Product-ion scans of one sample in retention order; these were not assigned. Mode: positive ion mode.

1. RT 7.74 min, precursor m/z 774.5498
774.551 = 100 | 117.043 = 16 | 394.337 = 9 | 414.331 = 6 | 771.601 = 6 | 771.667 = 4 | 772.784 = 4 | 772.532 = 4 | 322.244 = 4 | 771.531 = 3

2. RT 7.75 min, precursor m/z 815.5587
815.554 = 100 | 537.250 = 40 | 538.252 = 13 | 813.567 = 9 | 538.216 = 4 | 221.097 = 3 | 813.512 = 3 | 118.046 = 3 | 117.042 = 3 | 539.242 = 3

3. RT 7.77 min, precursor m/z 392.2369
167.972 = 100 | 392.236 = 18 | 168.974 = 8 | 169.969 = 7 | 390.309 = 4

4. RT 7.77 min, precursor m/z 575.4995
575.501 = 100 | 573.476 = 7 | 573.431 = 6 | 573.542 = 5 | 572.537 = 4 | 114.100 = 4 | 535.262 = 4 | 572.451 = 3 | 109.074 = 2 | 573.363 = 2

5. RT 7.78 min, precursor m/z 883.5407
591.259 = 100 | 609.269 = 53 | 607.255 = 49 | 608.260 = 33 | 592.263 = 29 | 610.273 = 14 | 531.238 = 12 | 606.245 = 12 | 883.540 = 11 | 547.233 = 10

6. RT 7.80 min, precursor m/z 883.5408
591.260 = 100 | 607.255 = 60 | 609.270 = 60 | 608.261 = 36 | 592.264 = 32 | 883.543 = 23 | 606.247 = 17 | 610.274 = 16 | 605.240 = 13 | 547.234 = 13

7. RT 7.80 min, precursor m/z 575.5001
575.500 = 100 | 573.488 = 8 | 572.533 = 4 | 573.406 = 4 | 535.272 = 4 | 573.298 = 2 | 123.015 = 2 | 317.237 = 2 | 572.454 = 1 | 349.228 = 1

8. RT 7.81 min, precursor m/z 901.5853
591.259 = 100 | 901.583 = 37 | 592.263 = 36 | 623.286 = 29 | 869.556 = 15 | 625.266 = 14 | 624.288 = 13 | 563.263 = 13 | 870.562 = 12 | 593.271 = 10

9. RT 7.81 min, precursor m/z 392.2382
167.972 = 100 | 390.309 = 19 | 392.237 = 15 | 168.975 = 7 | 169.968 = 5 | 390.253 = 4 | 134.073 = 4 | 333.159 = 3

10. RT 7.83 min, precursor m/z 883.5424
591.260 = 100 | 609.270 = 60 | 607.255 = 37 | 883.539 = 34 | 592.263 = 33 | 608.261 = 29 | 610.273 = 17 | 605.240 = 16 | 606.245 = 12 | 593.273 = 12

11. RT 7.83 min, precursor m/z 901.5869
591.260 = 100 | 901.586 = 40 | 623.286 = 37 | 592.264 = 37 | 625.264 = 17 | 624.286 = 13 | 622.279 = 13 | 559.234 = 12 | 869.553 = 11 | 870.561 = 11

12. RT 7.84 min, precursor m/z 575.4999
575.500 = 100 | 573.484 = 13 | 535.267 = 6 | 572.526 = 4 | 573.418 = 4 | 573.582 = 2 | 197.057 = 2 | 114.098 = 2 | 255.106 = 2 | 162.067 = 2

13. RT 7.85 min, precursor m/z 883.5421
591.260 = 100 | 609.270 = 64 | 883.541 = 49 | 607.255 = 41 | 592.263 = 31 | 608.261 = 28 | 605.239 = 26 | 610.275 = 17 | 606.244 = 16 | 593.274 = 15

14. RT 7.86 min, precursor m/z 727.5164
727.513 = 100 | 641.478 = 19 | 642.478 = 10 | 685.443 = 10 | 725.511 = 10 | 686.442 = 7 | 725.585 = 6 | 449.234 = 5 | 237.063 = 5 | 306.140 = 5

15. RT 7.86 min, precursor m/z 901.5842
591.259 = 100 | 623.284 = 49 | 901.588 = 48 | 592.263 = 43 | 625.264 = 22 | 869.565 = 16 | 563.262 = 15 | 624.288 = 15 | 622.275 = 14 | 531.239 = 13

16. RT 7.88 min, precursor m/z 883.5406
591.260 = 100 | 609.270 = 62 | 883.540 = 59 | 592.264 = 34 | 605.239 = 33 | 608.262 = 20 | 610.272 = 17 | 606.244 = 16 | 531.239 = 14 | 593.275 = 14

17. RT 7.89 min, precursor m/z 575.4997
575.500 = 100 | 573.483 = 19 | 535.269 = 10 | 572.531 = 7 | 572.483 = 6 | 573.384 = 5 | 371.213 = 4 | 298.266 = 4 | 572.443 = 4

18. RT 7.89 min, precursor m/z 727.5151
685.437 = 100 | 727.513 = 97 | 686.440 = 54 | 641.474 = 17 | 687.443 = 11 | 642.484 = 11 | 306.138 = 9 | 237.061 = 8 | 449.239 = 7 | 724.587 = 6

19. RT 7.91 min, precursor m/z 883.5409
591.260 = 100 | 609.269 = 69 | 883.544 = 56 | 592.264 = 34 | 605.238 = 30 | 608.262 = 21 | 593.273 = 21 | 610.272 = 18 | 606.242 = 14 | 549.248 = 13

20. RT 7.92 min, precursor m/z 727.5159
685.438 = 100 | 686.441 = 41 | 727.516 = 27 | 687.444 = 12 | 237.063 = 4 | 641.474 = 4 | 642.477 = 3

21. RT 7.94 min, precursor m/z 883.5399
591.259 = 100 | 883.541 = 71 | 609.272 = 68 | 605.239 = 44 | 592.264 = 28 | 608.263 = 20 | 610.276 = 17 | 606.243 = 16 | 531.236 = 11 | 549.249 = 10

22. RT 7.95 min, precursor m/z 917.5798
917.578 = 100 | 639.283 = 88 | 579.260 = 41 | 885.561 = 41 | 640.285 = 35 | 886.562 = 25 | 607.256 = 20 | 677.295 = 18 | 591.263 = 17 | 552.270 = 15

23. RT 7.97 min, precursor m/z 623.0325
623.033 = 100 | 540.005 = 95 | 477.986 = 29 | 558.014 = 29 | 393.965 = 22 | 475.990 = 20 | 455.986 = 15 | 415.966 = 13 | 413.970 = 13 | 541.007 = 12

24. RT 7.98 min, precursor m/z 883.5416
609.271 = 100 | 591.259 = 61 | 883.544 = 52 | 605.238 = 33 | 608.261 = 28 | 610.273 = 22 | 592.268 = 19 | 549.252 = 18 | 606.243 = 16 | 593.274 = 11

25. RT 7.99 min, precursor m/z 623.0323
623.031 = 100 | 540.004 = 89 | 477.987 = 32 | 558.016 = 26 | 475.989 = 18 | 393.963 = 17 | 455.982 = 15 | 413.972 = 14 | 415.967 = 10 | 331.946 = 9

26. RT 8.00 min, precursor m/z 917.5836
917.585 = 100 | 639.281 = 95 | 885.551 = 40 | 579.259 = 33 | 607.257 = 30 | 886.561 = 29 | 640.285 = 29 | 580.264 = 25 | 565.241 = 22 | 552.266 = 14

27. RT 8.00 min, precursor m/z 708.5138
551.328 = 100 | 607.391 = 86 | 495.264 = 83 | 663.455 = 77 | 608.394 = 54 | 552.331 = 36 | 664.459 = 30 | 496.263 = 26 | 439.196 = 18 | 90.060 = 15

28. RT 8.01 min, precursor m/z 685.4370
685.437 = 100

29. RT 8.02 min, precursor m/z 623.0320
623.032 = 100 | 540.005 = 80 | 558.015 = 29 | 477.987 = 27 | 475.989 = 20 | 393.964 = 19 | 455.981 = 18 | 413.969 = 13 | 331.944 = 11 | 541.007 = 11

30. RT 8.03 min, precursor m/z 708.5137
551.328 = 100 | 607.391 = 96 | 495.262 = 76 | 663.454 = 67 | 608.393 = 46 | 552.329 = 44 | 664.459 = 37 | 496.270 = 27 | 439.197 = 15 | 665.462 = 9

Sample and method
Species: Moorena bouillonii
MS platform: impact HD
Sample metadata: material: cyanobacterial biomass; extract: dichloromethane-methanol (2:1); shrimp association: nonshrimp; latitude and longitude as deposited: 13.44 N, 144.64 E; setting: Guam
Dataset: Moorena bouillonii extracts
